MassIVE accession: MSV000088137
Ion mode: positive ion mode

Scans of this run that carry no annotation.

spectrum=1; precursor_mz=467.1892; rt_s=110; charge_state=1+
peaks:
m/z=62.9439, y=5
m/z=70.0654, y=12
m/z=83.8918, y=5
m/z=113.0600, y=9
m/z=115.0392, y=7
m/z=139.0396, y=5
m/z=140.1206, y=5
m/z=155.0703, y=15
m/z=155.0761, y=6
m/z=179.0706, y=6
m/z=242.2440, y=5
m/z=334.3271, y=6
m/z=338.7243, y=5
m/z=467.1885, y=100
//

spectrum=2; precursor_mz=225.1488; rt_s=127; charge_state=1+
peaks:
m/z=70.0654, y=42
m/z=71.0495, y=33
m/z=83.0492, y=46
m/z=84.0809, y=44
m/z=85.0649, y=71
m/z=86.0965, y=54
m/z=91.0543, y=51
m/z=93.0699, y=48
m/z=95.0492, y=63
m/z=95.0603, y=50
m/z=95.0855, y=46
m/z=99.0441, y=68
m/z=105.0701, y=32
m/z=107.0856, y=69
m/z=109.0649, y=59
m/z=109.1013, y=61
m/z=111.0807, y=50
m/z=119.0857, y=46
m/z=121.1014, y=73
m/z=123.0806, y=78
m/z=125.0600, y=46
m/z=127.0756, y=44
m/z=137.0963, y=40
m/z=139.0756, y=41
m/z=147.1174, y=31
m/z=149.0962, y=100
m/z=151.0755, y=44
m/z=165.0914, y=33
m/z=167.0707, y=46
m/z=167.1069, y=61
m/z=180.0655, y=37
m/z=203.0595, y=39
m/z=207.1022, y=30
m/z=207.1385, y=97
m/z=208.1335, y=33
m/z=209.0813, y=38
//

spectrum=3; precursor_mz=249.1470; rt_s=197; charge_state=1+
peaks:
m/z=55.0547, y=8
m/z=59.0495, y=5
m/z=71.0494, y=5
m/z=81.0701, y=9
m/z=83.0856, y=5
m/z=85.0648, y=8
m/z=93.0699, y=9
m/z=95.0491, y=5
m/z=95.0855, y=12
m/z=99.0441, y=12
m/z=101.0598, y=6
m/z=105.0699, y=6
m/z=107.0857, y=9
m/z=109.0649, y=6
m/z=119.0856, y=6
m/z=121.0649, y=6
m/z=121.1012, y=5
m/z=123.0806, y=12
m/z=125.0963, y=6
m/z=131.0859, y=9
m/z=133.1013, y=5
m/z=135.0807, y=5
m/z=145.1014, y=10
m/z=149.0961, y=5
m/z=153.0549, y=9
m/z=163.1118, y=5
m/z=165.0545, y=5
m/z=171.1170, y=7
m/z=173.0963, y=7
m/z=189.0911, y=5
m/z=189.1279, y=6
m/z=191.1070, y=11
m/z=207.1018, y=14
m/z=231.1381, y=7
m/z=233.1533, y=5
m/z=249.1463, y=100
//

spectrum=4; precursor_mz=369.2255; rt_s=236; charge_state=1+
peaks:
m/z=67.0546, y=10
m/z=81.0700, y=24
m/z=83.0492, y=11
m/z=86.0965, y=13
m/z=93.0699, y=23
m/z=95.0491, y=10
m/z=95.0855, y=24
m/z=97.1013, y=10
m/z=99.0441, y=19
m/z=101.0598, y=19
m/z=107.0855, y=18
m/z=109.0648, y=12
m/z=109.1015, y=14
m/z=111.0804, y=11
m/z=119.0857, y=17
m/z=121.1014, y=18
m/z=123.0807, y=15
m/z=125.0601, y=14
m/z=125.0963, y=17
m/z=127.0756, y=14
m/z=131.0856, y=10
m/z=133.1017, y=11
m/z=135.0808, y=17
m/z=137.0964, y=13
m/z=139.1121, y=11
m/z=143.1068, y=12
m/z=145.1014, y=12
m/z=147.1172, y=10
m/z=149.0961, y=12
m/z=151.1119, y=12
m/z=165.0910, y=12
m/z=209.1174, y=26
m/z=315.1959, y=13
m/z=335.1858, y=17
m/z=351.2147, y=13
m/z=369.2253, y=100
//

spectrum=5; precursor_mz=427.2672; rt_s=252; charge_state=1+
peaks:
m/z=59.0496, y=5
m/z=67.0545, y=4
m/z=71.0494, y=6
m/z=81.0699, y=5
m/z=83.0493, y=4
m/z=86.0966, y=5
m/z=89.0596, y=5
m/z=95.0856, y=8
m/z=97.1013, y=4
m/z=99.0442, y=8
m/z=105.0699, y=4
m/z=107.0857, y=10
m/z=109.1014, y=9
m/z=111.0806, y=6
m/z=113.0600, y=5
m/z=114.0915, y=8
m/z=119.0860, y=4
m/z=121.1015, y=6
m/z=123.0807, y=11
m/z=125.0964, y=8
m/z=127.0755, y=4
m/z=131.1182, y=8
m/z=133.0861, y=4
m/z=133.1014, y=4
m/z=135.1169, y=4
m/z=137.0966, y=4
m/z=149.0600, y=9
m/z=149.0964, y=4
m/z=161.1326, y=4
m/z=167.1059, y=4
m/z=183.1021, y=11
m/z=223.1328, y=5
m/z=375.2163, y=6
m/z=393.2263, y=7
m/z=411.2376, y=6
m/z=427.2668, y=100
//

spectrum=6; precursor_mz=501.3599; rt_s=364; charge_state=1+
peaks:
m/z=49.9992, y=4
m/z=71.0860, y=5
m/z=85.0950, y=3
m/z=89.0599, y=11
m/z=90.9768, y=11
m/z=91.8885, y=7
m/z=94.1111, y=4
m/z=111.0282, y=4
m/z=133.1015, y=6
m/z=161.0189, y=4
m/z=222.2363, y=4
m/z=333.8907, y=4
m/z=359.6659, y=4
m/z=445.3639, y=4
m/z=455.4413, y=5
m/z=501.3561, y=100
//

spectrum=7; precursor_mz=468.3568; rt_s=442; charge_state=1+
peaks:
m/z=89.0598, y=8
m/z=90.9768, y=13
m/z=105.0700, y=8
m/z=128.9537, y=9
m/z=153.1731, y=6
m/z=158.9645, y=8
m/z=174.0972, y=6
m/z=186.0657, y=18
m/z=193.0840, y=6
m/z=193.8678, y=8
m/z=210.9918, y=6
m/z=256.7639, y=6
m/z=305.2822, y=19
m/z=334.0001, y=7
m/z=411.2920, y=6
m/z=468.3570, y=100
//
